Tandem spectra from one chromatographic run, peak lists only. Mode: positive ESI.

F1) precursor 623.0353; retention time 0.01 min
623.0317 <999>
558.0187 <223>
541.0091 <84>
540.0060 <740>
477.9879 <256>
475.9937 <145>
455.9890 <139>
415.9728 <97>
413.9777 <76>
393.9718 <99>
331.9557 <59>
289.9422 <40>

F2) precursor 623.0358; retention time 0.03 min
623.0321 <999>
558.0161 <233>
541.0097 <100>
540.0060 <754>
478.9907 <34>
477.9897 <270>
475.9944 <164>
457.9836 <46>
455.9881 <155>
415.9727 <112>
413.9769 <103>
393.9726 <158>
353.9561 <37>
351.9600 <75>
331.9535 <64>

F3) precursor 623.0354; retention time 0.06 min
623.0313 <999>
559.0215 <37>
558.0179 <252>
541.0110 <90>
540.0059 <791>
478.9844 <39>
477.9898 <275>
475.9950 <127>
455.9887 <144>
415.9721 <94>
413.9807 <77>
395.9651 <36>
393.9714 <124>
351.9613 <56>
331.9557 <73>
289.9450 <35>

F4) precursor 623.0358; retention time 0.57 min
623.0320 <999>
558.0167 <219>
541.0086 <99>
540.0067 <781>
477.9893 <338>
475.9926 <133>
457.9850 <36>
455.9894 <136>
415.9723 <104>
413.9774 <94>
393.9709 <138>
351.9625 <40>
331.9545 <48>
289.9457 <42>

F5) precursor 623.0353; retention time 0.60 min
623.0325 <999>
558.0168 <247>
541.0077 <102>
540.0057 <772>
477.9900 <267>
475.9943 <139>
457.9842 <42>
455.9872 <126>
415.9742 <91>
413.9774 <69>
393.9718 <136>
351.9605 <47>
331.9564 <67>

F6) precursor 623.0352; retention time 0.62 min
623.0322 <999>
558.0189 <272>
541.0100 <99>
540.0060 <791>
477.9893 <278>
475.9950 <125>
457.9813 <36>
455.9888 <150>
415.9737 <123>
413.9787 <72>
393.9708 <129>
351.9637 <41>
331.9539 <63>
289.9452 <49>

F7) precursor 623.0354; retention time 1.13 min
623.0327 <999>
559.0171 <36>
558.0181 <282>
541.0093 <71>
540.0068 <762>
478.9911 <34>
477.9889 <269>
475.9934 <163>
457.9844 <34>
455.9880 <136>
415.9747 <108>
413.9787 <91>
393.9707 <141>
353.9564 <40>
351.9630 <48>
331.9548 <78>
269.9375 <37>

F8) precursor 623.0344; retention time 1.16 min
623.0318 <999>
558.0166 <255>
541.0084 <66>
540.0059 <831>
478.9928 <38>
477.9904 <286>
475.9940 <172>
457.9819 <36>
455.9883 <133>
415.9741 <99>
413.9786 <83>
393.9736 <156>
351.9606 <43>
331.9564 <72>
289.9426 <51>
269.9388 <42>

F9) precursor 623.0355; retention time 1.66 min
623.0320 <999>
558.0150 <198>
541.0082 <103>
540.0060 <782>
477.9900 <283>
475.9929 <139>
457.9839 <37>
455.9897 <126>
415.9728 <93>
413.9780 <70>
393.9730 <159>
351.9597 <39>
331.9545 <41>
289.9426 <38>

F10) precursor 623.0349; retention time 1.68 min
623.0322 <999>
559.0182 <37>
558.0156 <245>
541.0087 <77>
540.0059 <816>
478.9897 <37>
477.9883 <272>
475.9941 <153>
457.9838 <39>
455.9874 <130>
415.9738 <108>
413.9765 <99>
395.9685 <43>
393.9702 <150>
373.9626 <37>
353.9525 <33>
351.9600 <43>
331.9551 <66>
291.9391 <37>
289.9420 <52>

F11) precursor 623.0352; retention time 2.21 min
623.0322 <999>
558.0185 <286>
541.0101 <110>
540.0062 <778>
478.9889 <45>
477.9900 <278>
475.9930 <160>
457.9806 <60>
455.9878 <146>
415.9732 <92>
413.9787 <114>
393.9688 <154>
351.9641 <57>
331.9559 <67>
289.9440 <39>

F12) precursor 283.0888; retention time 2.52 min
267.1656 <69>
181.1139 <40>
137.0650 <110>
137.0468 <49>
136.0628 <999>
130.0863 <60>
112.0518 <48>
110.0725 <56>
88.0208 <46>
84.0807 <111>
81.0436 <72>
70.0667 <42>

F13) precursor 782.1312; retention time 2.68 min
722.2878 <41>
622.0267 <310>
162.1112 <47>
161.1061 <189>
145.0824 <126>
144.0817 <999>

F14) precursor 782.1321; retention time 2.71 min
622.0389 <185>
161.1065 <188>
145.0855 <48>
144.0810 <999>
117.0686 <47>

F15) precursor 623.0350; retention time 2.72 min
623.0308 <999>
558.0167 <221>
541.0125 <78>
540.0052 <699>
477.9897 <248>
475.9935 <126>
455.9874 <128>
415.9731 <93>
413.9779 <63>
393.9724 <125>
351.9605 <54>
331.9536 <49>
289.9437 <50>

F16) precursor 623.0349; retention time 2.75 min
623.0320 <999>
559.0208 <40>
558.0173 <267>
541.0106 <99>
540.0060 <825>
478.9936 <47>
477.9894 <363>
475.9939 <187>
457.9834 <37>
455.9901 <108>
415.9730 <98>
413.9785 <85>
393.9716 <144>
373.9658 <39>
353.9518 <38>
331.9542 <51>
329.9641 <40>
289.9441 <57>

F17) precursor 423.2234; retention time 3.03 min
423.2188 <999>
295.1982 <71>
295.0963 <45>
241.1425 <39>
136.0758 <86>
129.1014 <145>
110.0722 <53>
102.0524 <40>
86.0950 <40>
84.0445 <48>
70.0666 <67>

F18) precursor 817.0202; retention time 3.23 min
813.3531 <49>
486.1061 <48>
424.0032 <59>
423.0012 <321>
422.0048 <75>
420.9994 <650>
420.0139 <102>
419.0966 <64>
419.0035 <999>
377.1523 <56>
329.1835 <49>
238.9874 <105>
221.0204 <114>
136.0652 <50>

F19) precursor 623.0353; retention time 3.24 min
623.0311 <999>
559.0182 <37>
558.0135 <188>
541.0092 <78>
540.0062 <687>
477.9888 <229>
475.9951 <109>
455.9884 <122>
415.9698 <72>
413.9745 <72>
393.9692 <110>
331.9555 <56>
290.9297 <35>
289.9461 <36>

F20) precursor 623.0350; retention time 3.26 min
623.0316 <999>
559.0206 <50>
558.0180 <238>
541.0131 <92>
540.0074 <828>
478.9865 <42>
477.9881 <301>
475.9935 <135>
457.9831 <45>
455.9873 <146>
415.9752 <92>
413.9736 <101>
393.9722 <150>
353.9509 <39>
351.9633 <53>
331.9538 <73>
289.9443 <49>

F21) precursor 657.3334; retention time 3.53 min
657.3323 <999>
562.1597 <43>
440.2232 <48>
429.2398 <40>
403.1360 <86>
341.2272 <39>
329.1810 <171>
323.2102 <39>
284.1334 <41>
235.1485 <43>
235.0851 <49>
228.1383 <48>
225.1042 <41>
217.1170 <68>
214.1519 <39>
203.1029 <73>
201.1231 <77>
200.1401 <72>
101.0715 <119>

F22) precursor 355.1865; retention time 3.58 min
355.1885 <999>
339.9781 <356>
277.1190 <339>
261.1358 <497>
257.0002 <467>
209.0804 <356>
193.0640 <514>
180.0668 <333>
159.0955 <479>
148.1119 <391>

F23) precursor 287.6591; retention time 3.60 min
262.1558 <61>
220.1188 <58>
219.1131 <999>
205.1007 <63>
204.0918 <85>
180.1020 <45>
179.0703 <66>
166.0859 <182>
148.0708 <41>
127.0206 <55>
126.0136 <54>
125.0057 <45>
124.0761 <531>
96.0807 <100>

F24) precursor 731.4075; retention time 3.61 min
731.4028 <999>
133.0847 <8>

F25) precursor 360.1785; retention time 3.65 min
360.1796 <999>
326.1097 <185>
238.1319 <151>
199.1848 <180>
189.0600 <144>
182.0287 <165>
165.0551 <178>
145.0479 <185>
140.0188 <338>
120.0757 <180>
99.0448 <239>
89.0600 <340>
86.0959 <167>

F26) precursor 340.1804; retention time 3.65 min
340.1776 <999>
337.6630 <235>
303.0418 <164>
180.1016 <172>
177.1136 <180>
176.1047 <305>
164.0759 <162>
133.0859 <162>
124.0741 <190>
120.0798 <316>
99.0449 <183>
73.0294 <216>

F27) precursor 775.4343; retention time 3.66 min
775.4292 <999>
177.1143 <6>
133.0869 <14>
89.0596 <16>

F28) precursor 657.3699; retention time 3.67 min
657.3661 <999>
655.3483 <23>
654.3359 <14>
574.2508 <9>
520.9194 <8>
424.4931 <8>
411.2364 <9>
392.1867 <8>
339.1657 <8>
244.0927 <8>
137.0921 <7>
136.0728 <7>
134.0893 <7>
102.0614 <8>
87.0996 <7>
86.0957 <8>

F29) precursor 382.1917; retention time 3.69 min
382.1896 <999>
380.1616 <37>
379.6784 <46>
339.1910 <45>
329.1475 <41>
327.1362 <37>
303.1248 <41>
287.1524 <78>
249.1275 <41>
226.1443 <62>
223.1103 <41>
221.1277 <99>
159.0919 <37>
140.0123 <43>
133.0694 <37>
120.0804 <111>
111.0296 <41>
89.0592 <103>
83.0475 <57>

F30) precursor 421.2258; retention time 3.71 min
421.2236 <999>
419.7154 <18>
419.2201 <32>
418.7145 <105>
418.2152 <65>
406.2142 <8>
405.2096 <25>
401.1573 <6>
396.7039 <13>
396.1991 <7>
394.2096 <8>
393.2083 <19>
361.1826 <18>
350.1920 <5>
349.1848 <35>
331.1770 <7>
317.1564 <17>
305.1577 <22>
273.1307 <5>
261.1312 <10>
217.1071 <13>
187.1079 <5>
133.0866 <32>
129.1008 <6>
120.0827 <13>
101.0616 <5>
89.0598 <48>

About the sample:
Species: Homo sapiens
Mass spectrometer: maXis
Run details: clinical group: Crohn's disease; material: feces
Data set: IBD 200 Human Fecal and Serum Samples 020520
